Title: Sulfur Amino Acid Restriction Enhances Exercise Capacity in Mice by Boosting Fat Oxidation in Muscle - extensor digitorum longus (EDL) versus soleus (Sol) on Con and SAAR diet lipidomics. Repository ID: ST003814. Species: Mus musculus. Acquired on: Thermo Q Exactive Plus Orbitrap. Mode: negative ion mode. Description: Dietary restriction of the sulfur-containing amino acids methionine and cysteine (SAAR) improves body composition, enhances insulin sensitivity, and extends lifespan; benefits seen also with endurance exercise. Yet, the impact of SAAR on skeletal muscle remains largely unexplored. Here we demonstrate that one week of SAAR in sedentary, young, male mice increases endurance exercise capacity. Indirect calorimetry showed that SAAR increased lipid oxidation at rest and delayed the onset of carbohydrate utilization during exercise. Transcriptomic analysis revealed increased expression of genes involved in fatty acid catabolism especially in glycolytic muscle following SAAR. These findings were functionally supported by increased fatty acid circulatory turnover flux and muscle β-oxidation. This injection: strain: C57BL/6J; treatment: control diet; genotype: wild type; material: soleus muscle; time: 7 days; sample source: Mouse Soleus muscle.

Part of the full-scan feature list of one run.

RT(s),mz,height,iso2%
348,498.220,2.6e5,-
350,245.139,1.3e5,-
351,303.181,3.0e5,-
351,397.127,2.2e5,-
352,377.218,3.4e5,-
354,445.209,4.3e5,-
354,393.168,1.3e5,-
354,550.253,1.2e5,-
355,421.173,7.0e5,20
355,389.182,3.2e5,-
355,509.297,1.5e5,-
355,494.227,1.4e5,-
355,585.234,1.4e5,-
355,349.130,1.3e5,-
357,417.214,5.2e5,-
357,431.193,2.0e5,-
357,387.167,1.8e5,-
358,361.223,1.9e5,-
358,587.305,1.4e5,-
358,513.269,1.3e5,-
359,454.194,1.6e5,-
359,598.273,1.5e5,-
359,741.355,1.3e5,-
361,403.018,3.3e5,-
361,387.203,3.2e5,-
361,405.015,3.0e5,-
361,497.216,1.5e5,-
362,435.203,9.9e5,-
364,287.129,2.6e5,-
364,273.171,2.3e5,-
365,303.160,2.1e5,-
365,594.284,1.3e5,-
366,201.150,3.9e5,-
366,249.113,2.4e5,-
366,692.297,1.4e5,-
368,331.155,2.6e5,-
368,544.225,1.7e5,-
368,419.266,1.6e5,-
368,353.234,1.4e5,-
369,235.098,3.0e5,-
369,207.103,1.6e5,-
369,361.166,1.3e5,-
371,525.250,2.5e5,-
371,545.219,2.4e5,-
371,728.379,2.0e5,-
371,212.137,1.8e5,-
371,265.181,1.3e5,-
372,349.166,1.4e5,-
373,689.318,3.0e5,-
373,671.350,1.9e5,-
375,285.171,9.7e5,-
376,255.160,7.9e5,-
376,490.018,7.2e5,-
376,492.015,5.2e5,-
376,411.179,3.8e5,-
376,687.301,3.7e5,-
376,685.330,3.3e5,-
376,425.219,3.1e5,-
376,857.440,3.0e5,-
376,357.135,2.5e5,-
378,577.287,1.0e6,-
378,653.339,8.6e5,-
378,611.292,7.5e5,-
378,651.324,6.8e5,-
378,613.265,6.5e5,-
378,519.245,6.3e5,-
378,839.367,5.9e5,-
378,473.986,5.7e5,-
378,475.983,5.4e5,-
378,783.402,5.2e5,-
378,711.381,5.0e5,-
378,951.466,4.4e5,-
378,667.318,3.7e5,-
378,535.241,3.4e5,-
378,785.418,2.5e5,-
378,660.310,2.5e5,-
378,608.066,2.5e5,-
379,537.255,1.1e6,-
379,573.233,6.7e5,-
379,609.313,4.7e5,-
379,792.350,4.5e5,-
379,725.360,4.2e5,-
379,647.269,4.2e5,-
379,600.251,3.8e5,-
379,327.182,3.7e5,-
379,727.334,3.2e5,-
379,673.322,2.4e5,-
380,453.190,8.9e5,-
380,503.250,8.8e5,-
380,709.366,8.3e5,-
380,221.082,4.9e5,-
380,526.214,4.7e5,-
380,737.323,4.6e5,-
380,341.161,4.6e5,-
380,631.275,3.8e5,-
380,818.157,3.5e5,-
380,580.306,3.5e5,-
380,767.370,3.5e5,-
380,345.228,3.4e5,-
380,510.219,3.4e5,-
380,653.299,3.3e5,-
380,841.444,3.2e5,-
380,816.160,3.1e5,-
380,271.155,3.0e5,-
380,566.246,2.9e5,-
380,403.234,2.8e5,-
380,575.229,2.7e5,-
380,329.161,2.6e5,-
380,535.312,2.6e5,-
382,635.329,9.8e5,-
382,499.195,9.5e5,-
382,861.434,9.5e5,-
382,463.220,9.0e5,-
382,742.123,7.2e5,-
382,663.285,5.9e5,-
382,671.307,5.9e5,-
382,785.380,5.9e5,-
382,476.259,4.5e5,-
382,745.343,4.2e5,-
382,633.313,4.1e5,-
382,575.271,3.9e5,-
382,935.470,3.7e5,-
382,599.287,3.4e5,-
382,635.291,3.4e5,-
382,640.285,3.3e5,-
382,825.374,3.0e5,-
382,638.348,2.6e5,-
382,709.328,2.3e5,-
382,717.345,2.1e5,-
383,487.255,9.6e5,-
383,744.120,7.5e5,-
383,563.307,7.3e5,-
383,539.227,7.2e5,-
383,593.282,7.0e5,-
383,399.239,6.4e5,-
383,357.229,5.7e5,-
383,795.439,5.3e5,-
383,603.300,5.0e5,-
383,605.281,4.9e5,-
383,823.371,4.7e5,-
383,767.407,4.6e5,-
383,677.375,4.2e5,-
383,337.239,4.0e5,-
383,579.267,3.9e5,-
383,621.349,3.7e5,-
383,371.208,3.4e5,-
383,455.188,3.2e5,-
383,501.193,3.1e5,-
383,859.416,3.0e5,-
383,534.300,2.4e5,-
384,461.240,1.1e6,-
384,579.303,1.1e6,-
384,489.235,1.1e6,-
384,711.344,8.2e5,-
384,427.234,6.9e5,-
384,619.334,6.6e5,-
384,693.334,5.0e5,-
384,257.140,4.9e5,-
384,559.275,4.5e5,-
384,551.307,4.3e5,-
384,707.350,4.1e5,-
384,776.355,4.1e5,-
384,429.213,3.9e5,-
384,429.250,3.7e5,-
384,561.256,3.6e5,-
384,703.322,3.5e5,-
384,695.385,3.3e5,-
384,678.300,3.1e5,-
384,562.296,2.8e5,-
384,287.150,2.7e5,-
384,626.306,2.2e5,-
386,670.083,1.1e6,-
386,721.402,9.6e5,-
386,668.086,9.5e5,-
386,286.145,7.4e5,-
386,637.344,7.3e5,-
386,693.371,6.7e5,-
386,489.271,5.7e5,-
386,597.270,5.4e5,-
386,541.243,5.4e5,-
386,585.310,4.8e5,-
386,603.338,4.3e5,-
386,508.009,4.3e5,-
386,665.375,4.0e5,-
386,573.291,3.8e5,-
386,765.391,3.7e5,-
386,625.342,3.6e5,-
386,459.225,3.5e5,-
386,547.311,3.4e5,-
386,781.386,3.1e5,-
386,553.249,3.0e5,-
386,669.291,3.0e5,-
386,465.190,2.8e5,-
386,839.427,2.7e5,-
387,511.276,1.0e6,-
387,459.261,6.5e5,-
387,845.437,5.7e5,-
387,249.113,3.7e5,-
387,417.250,3.3e5,-
387,698.328,3.2e5,-
